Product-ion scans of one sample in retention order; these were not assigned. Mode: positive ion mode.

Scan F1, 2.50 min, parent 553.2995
100.0775 12
135.0800 4
150.0900 4
171.1585 10
172.1473 4
187.1209 7
194.0218 5
203.1190 4
210.9048 4
265.1829 4
268.0339 4
276.1837 5
280.0912 5
286.0304 4
310.0749 5
321.1441 6
324.1315 7
337.2102 6
338.1432 4
395.1801 4
395.3835 5
400.0666 7
407.0489 4
432.2678 5
437.2025 13
441.1606 6
453.0721 4
466.5569 5
468.0462 4
499.0253 5
516.2964 6
521.2632 4
529.1185 4
535.1714 5
551.3329 5
553.3012 100

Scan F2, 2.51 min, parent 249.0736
107.0492 6
140.1429 7
155.1148 6
167.0775 17
173.1286 7
178.0763 6
182.0699 8
187.0813 8
189.0895 13
191.0369 9
201.0629 11
203.0340 9
210.0444 12
210.0742 14
225.0852 10
226.1001 7
229.0972 8
229.1943 14
233.0301 8
238.0879 10
241.0350 7
243.0522 7
245.0092 6
249.0736 100

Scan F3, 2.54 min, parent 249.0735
116.0015 7
133.0287 6
135.0294 4
144.0916 4
147.0452 4
153.0704 4
175.0016 4
191.0807 4
200.9407 5
202.0350 4
204.1400 4
211.0899 6
224.0223 6
225.0403 5
226.0937 4
229.1586 3
229.2019 4
231.1341 4
241.0512 8
243.0716 4
243.1037 4
249.0742 100

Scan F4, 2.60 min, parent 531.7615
110.0684 12
145.0914 10
147.0328 10
155.1169 10
168.0086 11
168.0660 9
198.0861 10
200.1539 9
202.0860 10
215.1298 11
217.0236 13
220.1137 9
245.0759 10
253.0401 10
256.0911 9
257.0475 9
271.0543 10
273.1042 11
279.1013 9
279.1343 100
280.1214 9
280.1662 9
344.1743 10
355.0293 11
362.7782 16
406.7142 11
414.4317 9
431.4573 11
433.7292 10
441.7265 10
452.1544 10
461.0435 9
478.8978 10
497.1362 10
498.1857 9
529.7416 9

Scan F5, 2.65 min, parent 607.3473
136.0657 8
138.0508 7
140.0680 6
219.0164 7
222.1489 8
229.1608 7
245.1351 8
253.1613 12
299.2440 9
314.2303 7
314.9863 7
315.1704 100
316.1728 40
323.1413 7
337.0157 7
347.1003 8
353.2103 7
369.1179 7
406.2536 12
409.1261 8
422.7507 8
428.5191 9
434.9657 9
436.8569 7
444.3097 10
458.7790 8
473.9361 7
477.2216 8
489.8553 7
554.9766 8
556.5511 9
560.1205 10
580.7877 7
599.8466 7
605.3227 22
605.3704 10

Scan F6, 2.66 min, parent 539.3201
84.0179 11
100.0403 9
100.0531 7
100.0750 8
137.0553 9
147.0430 28
171.1496 30
175.0639 12
184.0699 6
197.1281 7
199.1150 8
200.0593 6
200.1019 8
206.1199 21
207.1239 11
208.8111 8
211.0668 7
215.0227 8
221.0798 8
237.0795 7
265.0933 8
277.1921 20
278.1944 10
285.0633 8
290.0251 7
338.9519 11
345.0744 7
393.2831 17
402.9394 8
420.6990 11
429.9697 7
480.1951 8
496.5344 7
501.3517 8
528.6237 7
539.3248 100

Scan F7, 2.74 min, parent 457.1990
129.1021 12
162.0007 10
162.0885 8
173.1223 8
176.9857 12
190.0825 10
201.0466 11
201.1027 9
202.0566 8
203.0317 9
221.1334 8
226.1443 10
229.1043 8
233.0982 8
237.0143 10
256.0559 8
263.1402 9
264.9559 8
269.0584 13
305.1643 9
316.1223 16
321.0276 8
323.0843 22
323.8990 9
326.1755 11
326.9522 8
333.1849 11
343.0828 8
357.1061 9
365.3352 11
417.9075 8
428.4355 13
437.0394 12
439.1188 8
439.1809 27
457.2003 100

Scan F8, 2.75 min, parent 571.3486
100.0771 27
116.0734 7
130.1177 7
141.1012 9
171.1157 9
171.1467 15
202.1290 9
206.1162 44
229.1549 10
259.0919 8
265.0888 8
277.1918 19
299.9903 8
312.2397 11
313.1395 8
313.9582 7
331.0102 8
333.9197 8
344.1412 8
353.1263 8
375.3599 8
405.9987 11
409.0612 8
413.1006 8
417.0223 10
436.0369 8
449.0258 8
485.0060 8
487.2244 10
492.1766 7
517.1998 20
531.0822 7
553.3583 10
554.3008 11
569.3184 92
571.3477 100

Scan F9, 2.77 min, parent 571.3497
100.0763 12
129.0964 7
136.0759 7
171.1506 29
188.1134 7
195.0523 5
204.1304 8
206.1223 18
225.0699 6
225.9985 5
236.1257 17
256.0527 5
256.1070 6
260.1522 5
277.1931 9
307.0052 5
323.0941 6
329.1846 8
344.0603 9
344.2012 5
350.2369 5
353.0747 7
358.9411 6
359.2425 6
401.2307 6
423.2892 6
425.1053 11
427.9438 7
444.0583 8
459.5145 6
488.5820 6
494.1414 6
528.2738 7
569.2451 12
569.3132 11
571.3494 100

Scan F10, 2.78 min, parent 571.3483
132.0873 10
135.0627 11
137.0585 10
154.0844 10
155.9760 9
167.0365 10
171.1508 18
205.1295 10
219.1544 9
235.0482 11
245.1319 9
269.0293 9
277.1878 11
315.0451 9
327.0137 11
329.0814 11
341.2022 12
403.9279 10
418.3826 15
421.0453 11
425.0541 13
434.3820 9
441.1940 9
455.2564 13
459.4144 10
467.1808 9
468.0797 9
478.0392 9
488.3052 11
511.0646 10
527.7766 10
534.6055 11
554.9149 10
569.2938 16
569.3309 30
571.3472 100

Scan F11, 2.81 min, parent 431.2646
86.0924 9
122.0719 5
129.0988 6
134.0933 5
147.0795 5
158.0908 5
165.0268 7
180.1007 19
195.1194 6
204.9584 8
211.0649 6
217.0411 7
219.1508 5
234.1622 7
238.0461 6
239.0801 5
257.2936 9
260.0852 5
262.1656 8
262.1904 11
263.0297 5
294.0206 5
301.1678 6
305.1241 9
306.1789 14
307.1880 41
307.2250 5
319.1157 7
337.8842 7
367.3485 6
391.2266 7
409.6546 7
411.0616 7
413.1771 10
418.9218 6
431.2676 100

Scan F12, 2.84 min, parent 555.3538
114.0900 12
137.0577 7
206.1169 9
231.1704 8
248.1315 11
275.1381 9
277.1913 12
283.1079 9
302.0401 8
308.0257 8
336.1198 7
337.0282 8
337.2109 10
345.3474 10
386.9336 7
390.2833 9
402.4087 8
408.0762 9
426.0258 8
435.2292 8
436.9342 8
450.9367 8
454.5500 8
471.6527 8
497.7376 8
500.0660 7
506.0250 8
508.1198 9
521.5320 10
528.6555 8
535.3638 9
539.9965 8
540.2565 7
549.6357 8
553.1907 8
555.3532 100

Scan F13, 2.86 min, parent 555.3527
95.0472 10
114.0901 18
159.1124 10
160.9906 9
190.0517 8
204.0634 9
206.1206 12
230.1049 9
248.0430 9
259.0082 9
268.1105 8
277.0940 10
277.1913 18
295.0986 10
307.0625 14
320.9513 8
344.8096 15
355.6503 17
377.0844 8
404.1620 10
425.2034 9
426.9911 9
427.2136 9
428.4251 10
441.4794 8
444.1592 9
445.0448 8
449.8131 12
504.5889 9
505.7753 12
535.2422 10
539.3028 11
540.6046 11
553.2810 12
553.8391 10
555.3520 100

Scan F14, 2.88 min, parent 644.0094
126.0628 10
130.0677 10
161.1254 8
183.1408 8
201.0896 8
219.9940 8
233.1433 9
236.0568 10
267.0626 10
319.2178 9
337.1064 12
373.1751 9
378.1742 10
385.1259 10
387.1755 10
412.1518 9
421.0972 9
425.3276 9
443.2216 8
453.0341 9
461.1636 9
466.5651 8
487.2125 8
497.1190 9
520.8813 9
523.9455 12
529.3026 9
550.1124 13
551.7186 13
607.0818 10
615.6160 10
621.0975 9
636.2230 8
642.3057 12
642.3796 10
644.0110 100

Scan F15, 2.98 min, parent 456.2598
86.0935 6
140.0674 8
145.0873 5
154.0979 100
155.1018 21
163.0364 6
171.8584 4
177.0076 6
180.1068 13
186.9174 5
200.0438 8
201.0773 6
208.0954 12
223.0251 4
230.0731 5
230.1182 5
230.9591 6
249.0569 4
252.1084 5
295.0885 4
300.9927 7
303.1762 14
314.9327 4
326.0920 5
335.0321 5
348.9076 5
372.9229 4
390.7304 6
395.1322 5
404.0717 6
412.2445 8
416.1032 7
420.2444 5
446.2253 7
448.2387 6
454.7097 5

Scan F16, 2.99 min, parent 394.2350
86.0955 8
120.0789 7
124.0725 6
157.0637 5
164.0717 4
172.1187 4
173.1472 4
178.0879 4
180.1041 4
182.0777 5
185.9557 5
193.1760 4
195.1109 5
211.1005 11
212.1091 13
226.1265 8
226.8828 6
228.0999 4
230.0737 5
243.9372 4
251.1032 5
251.1458 4
254.2592 6
257.0555 4
266.9975 4
271.1213 100
272.1262 33
272.9937 4
280.9420 4
281.1236 4
324.9838 4
328.6935 4
331.1573 5
372.0605 4
376.9964 5
378.1718 4

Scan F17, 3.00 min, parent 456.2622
95.0527 4
96.0674 5
136.0844 7
138.0940 5
154.0258 5
154.0969 100
155.1019 8
157.1022 7
173.0814 5
178.0376 6
180.1004 23
202.0244 6
202.0638 5
225.9709 4
232.0560 4
238.9712 4
269.9992 5
298.0826 8
301.0506 6
303.1437 9
303.1755 10
304.1775 5
316.1281 6
316.1826 5
333.6722 7
334.2351 5
359.2404 5
372.0763 4
373.1652 5
393.0476 5
396.8799 5
399.2287 5
405.0868 5
427.7388 4
448.1325 4
454.6852 5

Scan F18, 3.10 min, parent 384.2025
80.0551 16
124.0748 13
131.0627 13
156.0616 13
170.0712 11
171.0945 23
172.0121 15
180.1041 13
186.1011 14
193.9394 14
198.1018 11
199.1104 13
200.9336 15
201.1133 26
205.1305 15
207.0811 15
219.1567 12
220.1370 38
253.0589 12
259.1319 65
260.1255 100
261.1255 22
290.0646 12
290.1159 12
293.0790 16
294.0437 13
301.9010 11
303.1694 11
304.1662 11
307.3570 23
339.1685 13
349.6552 12
368.1634 12
371.7956 22
382.2435 17
384.2034 75

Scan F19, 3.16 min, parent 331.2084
112.0903 11
121.0251 7
125.0875 14
149.0616 33
153.0872 7
155.0815 7
178.0161 6
186.8302 6
220.0283 8
222.1284 6
228.1580 12
233.8842 8
238.1652 7
241.1280 6
243.0989 7
254.9419 8
256.0859 6
276.0854 7
277.0201 9
285.0635 7
289.0547 7
295.1935 7
297.1158 6
300.9123 7
303.9901 6
305.9406 7
305.9773 8
306.1022 11
311.2581 7
314.2252 7
315.1635 13
318.1101 11
324.8868 8
329.1975 11
329.6509 8
331.2097 100

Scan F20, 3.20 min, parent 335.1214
120.0807 61
135.1168 54
144.0805 63
149.0571 100
167.0715 63
182.0941 78
183.1133 50
188.0885 85
194.0867 50
197.0576 74
198.0382 54
198.0933 52
203.1127 52
206.1174 61
219.0580 76
219.1162 50
235.1172 65
246.0554 52
246.1171 50
274.1208 89
277.0401 57
280.1184 87
282.1006 57
284.9437 57
287.1020 70
287.1387 50
288.0554 50
289.1233 91
300.9659 63
302.1159 57
304.9278 54
306.1212 80
314.9386 85
317.1010 65
331.1151 57
331.2209 96

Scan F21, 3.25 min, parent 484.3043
86.0930 5
110.0721 7
129.1030 5
146.0633 5
156.0746 14
176.9928 7
193.1050 6
224.0949 9
261.1574 5
268.1009 6
279.1429 5
293.1680 11
296.1459 7
303.0482 6
304.1250 6
305.1555 6
320.0679 7
325.1384 5
329.0699 5
332.2364 7
335.1882 7
337.1126 6
348.8893 7
350.1543 5
351.1307 5
356.1606 7
375.2670 6
378.1458 6
382.3818 8
413.9499 6
422.6807 8
422.7231 8
438.2976 16
459.0161 6
470.1602 6
484.3042 100

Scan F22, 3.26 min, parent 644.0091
112.0844 11
137.0596 18
169.0190 11
201.0936 11
203.0262 9
211.0289 10
217.1335 10
229.1529 11
235.0775 10
272.1003 12
272.9670 11
289.0459 9
291.0966 10
328.1239 9
329.1464 13
372.0955 10
374.2556 10
380.1559 10
422.9807 10
429.0282 13
435.0300 14
453.5532 10
460.7522 9
474.9518 10
479.2193 11
491.0879 17
523.2485 10
533.5475 11
533.5715 11
576.5756 11
587.6187 11
590.2014 13
598.2145 11
622.0472 10
642.3386 13
644.0110 100

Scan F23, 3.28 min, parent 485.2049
86.1056 20
116.0691 17
120.0775 30
140.0680 26
156.0425 22
157.0567 19
180.1058 26
185.1309 16
187.1131 24
188.1126 23
210.1070 16
229.1533 33
243.0866 100
243.9507 18
257.1064 26
258.1765 16
261.1659 32
294.1725 15
329.9066 19
337.1016 16
376.1173 21
377.1227 22
378.1526 68
379.1605 38
401.4366 16
414.1780 19
420.2807 19
421.2918 21
422.1472 16
432.3236 16
438.2913 29
439.1060 16
466.2981 35
474.2248 16
483.5873 21
485.2058 19

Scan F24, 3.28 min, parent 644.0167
133.1045 10
166.1037 10
179.0147 9
197.0485 7
219.0020 8
301.0392 10
302.1591 10
336.1054 9
338.1108 8
340.2039 8
358.1253 9
364.0744 8
378.4193 9
387.4441 10
404.1104 8
404.9276 10
405.3609 8
439.1305 10
440.9825 10
446.6902 8
504.1129 8
513.2109 9
514.1270 8
520.8016 12
542.0460 8
545.0641 9
551.4717 10
554.6020 10
598.5731 10
609.2973 9
613.3455 9
633.8763 12
640.9971 10
642.1172 14
642.1838 12
644.0134 100

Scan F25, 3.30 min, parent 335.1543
124.0830 25
149.0650 9
150.0923 11
151.0696 12
166.0624 20
172.0931 8
173.0699 18
177.0873 9
186.0905 14
186.1140 10
190.0598 12
191.0726 11
201.0999 9
203.0220 9
204.0906 18
212.1002 9
214.1195 11
225.1102 10
229.1248 12
234.0775 11
241.0695 11
243.1122 23
250.9406 10
257.1279 78
258.1299 31
284.1075 12
285.1198 59
286.1309 22
288.9367 13
301.1102 9
303.1327 100
304.1363 29
305.1383 9
316.1386 11
318.0799 10
331.2138 8

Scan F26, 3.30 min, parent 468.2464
86.0943 5
104.0555 4
115.0718 4
137.0557 5
206.0762 4
211.1294 9
212.1276 11
213.0980 4
216.9266 5
222.9953 4
244.1450 7
257.1253 5
269.1337 6
270.1452 7
271.1462 13
272.1444 7
274.9350 5
281.1316 5
285.1602 35
305.1244 5
327.0105 4
329.1425 4
343.1652 20
344.1107 8
344.1740 73
345.0873 5
345.1775 11
346.1737 11
425.0517 4
441.2250 5
449.1455 5
459.1178 5
465.1992 5
466.2045 6
466.2785 5
468.2486 100

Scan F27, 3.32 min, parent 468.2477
139.0358 4
147.1138 5
170.0491 4
180.0927 6
211.1265 10
212.1298 5
225.1400 6
268.0642 4
270.1364 8
271.1425 12
283.1272 4
285.1641 11
286.1636 4
287.0982 4
293.1579 5
296.8637 4
299.1794 5
325.1659 5
339.2222 5
343.1702 7
344.1750 57
345.1756 19
354.1242 4
357.0865 4
363.6712 4
368.6940 5
373.1322 6
375.1219 5
381.1461 4
411.9848 6
463.2755 4
465.2015 11
465.2488 5
466.2030 7
466.2896 9
468.2505 100

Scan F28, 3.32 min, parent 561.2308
149.0091 7
177.0220 8
179.0534 8
185.1331 8
190.0797 8
201.0884 8
219.0853 14
227.1084 10
232.0914 8
253.0976 8
254.1255 12
264.0312 8
266.1054 8
269.0505 8
269.1221 19
274.9085 7
340.7264 11
356.9850 8
365.1644 11
366.1245 10
368.1411 8
375.1267 11
385.9606 8
407.2727 8
437.1690 13
500.2563 8
502.6764 8
514.9761 8
515.1299 8
529.1979 8
542.4373 8
544.2102 8
559.1606 8
559.3152 20
559.3679 8
561.2316 100

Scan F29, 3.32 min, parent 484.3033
110.0729 5
112.0900 9
120.0782 4
135.0794 4
140.0685 6
153.0513 5
159.0866 5
183.0986 5
194.1300 4
194.2509 4
199.1490 5
244.1492 4
247.1094 10
261.1618 6
276.1741 6
298.1342 5
322.0894 6
325.0604 5
337.2154 6
346.1081 4
349.1458 7
370.1512 6
377.1454 6
393.2624 6
397.2071 4
404.1401 5
415.0840 5
420.2812 8
436.0468 4
438.3006 7
439.1925 6
439.9220 4
466.2816 7
467.3050 8
475.6621 5
484.3002 100

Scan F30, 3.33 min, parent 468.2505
156.0737 4
187.0706 4
209.1102 6
211.1252 7
223.1279 4
225.0199 3
231.0341 4
246.0492 8
263.1195 4
269.1292 18
270.1420 4
271.1424 6
275.8670 4
281.1012 5
285.1008 3
285.1612 21
286.1672 6
301.1370 5
314.0671 4
326.2364 4
339.1677 4
343.1662 12
343.9954 4
344.1706 93
345.0506 4
345.1735 7
384.0715 4
385.6527 5
395.2768 4
412.9006 4
415.8578 4
446.1090 4
465.2045 10
466.2052 6
466.7275 4
468.2505 100

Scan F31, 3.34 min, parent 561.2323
102.0550 4
143.1040 5
144.0632 5
222.1020 5
243.1502 7
254.1383 5
257.0891 7
258.0853 4
262.1115 5
268.1410 8
282.1392 5
282.1665 4
315.1466 4
343.1895 5
347.0609 4
350.1246 7
358.1750 5
362.1111 4
366.1728 4
370.6536 5
382.1410 5
390.0215 5
391.0982 6
433.1489 4
437.4574 4
441.1406 5
449.0609 4
458.2195 6
477.9315 8
494.6733 4
507.3058 4
558.2357 5
558.6096 6
559.2640 5
559.3186 7
561.2289 100

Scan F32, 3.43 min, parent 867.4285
89.1052 7
124.0769 8
135.0767 9
137.0824 12
157.0576 8
159.9878 9
162.0900 8
180.1013 39
181.0996 12
251.1088 8
275.0621 8
291.1534 8
303.1761 21
304.1712 14
360.1542 17
373.8733 8
375.1410 9
397.1722 13
422.1542 17
436.0923 8
437.1833 11
440.1798 100
441.1760 30
462.8597 8
519.1948 8
565.2654 12
603.4132 11
611.4536 8
615.4213 9
659.0890 10
690.0685 8
726.5331 8
738.9358 11
833.5416 8
864.4296 11
867.4170 27

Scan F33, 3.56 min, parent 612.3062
145.0791 8
169.1328 8
174.0523 8
191.1040 8
269.1137 16
270.0958 11
296.9997 9
305.0599 12
340.0894 12
341.1076 8
357.0269 9
360.0359 8
373.0691 9
378.0110 8
401.1069 8
422.6871 9
425.3382 9
440.7434 8
444.1299 8
446.1217 9
454.3859 9
466.2402 15
482.4187 10
485.0269 11
486.1170 8
495.7744 8
521.5770 8
540.6581 8
552.1854 9
571.6774 11
575.6439 10
591.3350 8
593.3265 12
610.2234 10
610.3445 24
612.3092 100

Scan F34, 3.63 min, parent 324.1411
124.0760 27
125.0815 21
133.0651 6
137.0567 6
152.0346 9
153.0861 8
159.1073 6
166.0855 7
167.0392 6
173.1336 6
194.0563 6
205.0793 7
209.0724 10
213.0795 7
218.9655 6
220.1305 8
231.1429 7
242.8029 6
248.1348 8
252.1882 7
257.9305 7
264.1282 7
271.0384 8
275.1201 9
279.9999 6
282.0888 9
300.1132 7
303.1961 11
306.1497 7
307.2556 8
309.1580 8
313.1021 6
315.0905 8
315.1399 20
316.1575 7
324.1432 100

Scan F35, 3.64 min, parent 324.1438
107.0472 8
124.0779 19
125.0777 9
125.1140 12
126.0939 11
127.0941 8
135.0083 8
153.0196 8
153.0664 9
174.1211 8
182.1294 8
187.1231 8
191.0457 8
193.0785 8
199.0735 8
202.0769 8
216.0194 9
223.1358 8
243.0912 9
247.0121 9
262.8087 7
262.9243 8
274.0362 9
283.2345 8
285.0662 8
287.1696 10
288.9907 9
292.1668 11
300.9491 7
301.7349 9
304.8794 7
310.1083 8
315.1439 26
317.0995 12
324.1410 100

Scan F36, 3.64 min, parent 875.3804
159.0915 6
167.0492 6
170.9817 5
227.1509 8
250.1331 6
256.0663 6
276.1045 6
294.1531 11
305.0757 8
326.1096 7
331.1230 8
413.4562 6
461.1165 7
469.1647 7
470.1801 5
493.0551 8
500.0140 9
505.1931 7
527.3848 6
568.2259 7
569.1769 7
580.0639 6
591.3159 7
616.1442 8
622.0051 6
706.6246 6
761.3492 8
762.0558 8
765.8986 5
777.6831 7
790.1976 8
822.2599 5
852.9632 7
871.3376 6
872.1544 10
875.3848 100

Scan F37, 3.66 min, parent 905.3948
133.0260 1
180.0999 2
250.0624 1
313.1413 1
342.1588 1
343.1686 2
393.1597 2
421.0921 1
461.1780 3
482.1879 3
489.1979 1
560.2430 2
592.3273 1
593.2322 1
595.2672 1
597.2175 6
598.4077 1
601.3087 2
611.2128 2
612.2414 3
631.2726 2
639.2286 3
656.7803 2
674.0785 1
682.2812 2
710.7834 2
753.7929 1
767.3352 2
792.6911 2
847.6703 2
887.3719 3
890.3671 2
894.4975 2
902.4229 2
903.0429 2
905.3950 100

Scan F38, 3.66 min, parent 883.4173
137.0578 7
191.0781 6
201.0540 21
237.0838 6
250.1397 8
291.0670 25
292.1246 6
298.1039 13
311.1022 6
321.3449 6
323.0915 100
324.0916 21
325.0947 8
394.1627 7
422.1610 22
423.1654 8
439.1864 45
440.1928 15
493.1912 7
561.0482 7
578.1526 6
589.2615 9
590.2639 10
591.3189 9
595.1776 8
617.2509 65
618.2589 20
619.2664 13
620.2586 6
654.9203 8
671.2798 6
699.8378 6
706.1791 7
807.4299 6
881.4576 8
883.4180 46

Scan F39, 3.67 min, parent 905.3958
189.1225 1
244.0972 2
287.1348 1
309.9339 1
331.0490 1
374.0975 1
415.1092 1
418.1596 1
422.2368 1
471.8423 1
489.2051 4
490.2051 1
500.0523 1
503.2163 1
515.8490 1
597.2246 2
598.2200 3
599.2388 2
611.2299 2
616.5999 2
623.1196 1
639.2544 1
652.2296 2
680.2608 1
714.8128 1
743.6295 1
748.6497 1
749.0975 1
767.3300 1
793.4667 1
847.5175 1
849.4879 1
902.4072 1
902.4506 1
903.3838 5
905.3945 100

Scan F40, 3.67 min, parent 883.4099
181.0548 8
201.0545 21
244.1594 13
253.1913 7
291.0671 13
293.1539 7
298.1112 13
315.1424 8
323.0908 100
324.0945 27
325.1012 9
325.2509 8
395.2046 8
420.0724 9
422.1571 27
423.1641 7
434.1668 8
439.1862 15
440.1720 9
440.1967 8
454.0770 7
480.6902 11
493.2051 10
562.0237 8
589.2559 9
615.2326 10
617.0639 7
617.2469 54
618.2529 15
643.4420 7
693.0468 8
699.8211 11
705.7441 8
720.3978 7
881.1993 9
883.4015 59

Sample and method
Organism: Homo sapiens
Mass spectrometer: impact
Clinical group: healthy
Material: feces
Method: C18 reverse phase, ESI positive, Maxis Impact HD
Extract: ethanol-water (9:1)
Time: day 6
Title: Malawi Legume Study
